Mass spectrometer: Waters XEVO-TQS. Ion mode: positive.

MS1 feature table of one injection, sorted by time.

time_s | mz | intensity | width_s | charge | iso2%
256 | 473.922 | 5.6e6 | 28 | - | -
329 | 583.957 | 5.7e6 | 19 | - | -
332 | 358.249 | 5.8e6 | 16 | - | -
358 | 606.168 | 5.9e6 | 19 | - | -
364 | 579.348 | 5.4e6 | 25 | - | -
408 | 563.858 | 5.3e6 | 19 | - | -
418 | 798.959 | 5.7e6 | 25 | - | -
430 | 652.382 | 5.9e6 | 22 | - | -
440 | 666.912 | 5.8e6 | 56 | - | -
467 | 667.168 | 5.5e6 | 16 | - | -
470 | 652.382 | 5.7e6 | 19 | - | -
480 | 607.832 | 5.8e6 | 40 | - | -
491 | 798.831 | 5.8e6 | 30 | - | -
494 | 752.490 | 5.5e6 | 31 | - | -
494 | 358.121 | 5.4e6 | 35 | - | -
494 | 518.026 | 5.3e6 | 16 | - | -
500 | 496.198 | 5.1e6 | 21 | - | -
503 | 358.249 | 5.8e6 | 47 | - | -
518 | 651.998 | 5.6e6 | 50 | - | -
518 | 518.538 | 5.5e6 | 43 | - | -
521 | 401.715 | 5.9e6 | 60 | - | -
521 | 520.394 | 5.7e6 | 32 | - | -
521 | 799.023 | 5.2e6 | 22 | - | -
525 | 520.267 | 5.5e6 | 35 | - | -
525 | 519.882 | 5.5e6 | 31 | - | -
528 | 652.062 | 5.5e6 | 40 | - | -
528 | 584.725 | 5.4e6 | 19 | - | -
528 | 520.010 | 5.3e6 | 22 | - | -
528 | 607.896 | 5.1e6 | 19 | - | -
534 | 667.232 | 5.9e6 | 35 | - | -
534 | 650.334 | 5.6e6 | 22 | - | -
534 | 490.757 | 5.6e6 | 25 | - | -
534 | 136.232 | 5.3e6 | 25 | - | -
534 | 563.922 | 5.0e6 | 16 | - | -
534 | 711.462 | 5.0e6 | 25 | - | -
537 | 520.202 | 5.6e6 | 59 | - | -
540 | 358.185 | 4.8e6 | 25 | - | -
544 | 135.847 | 5.5e6 | 25 | - | -
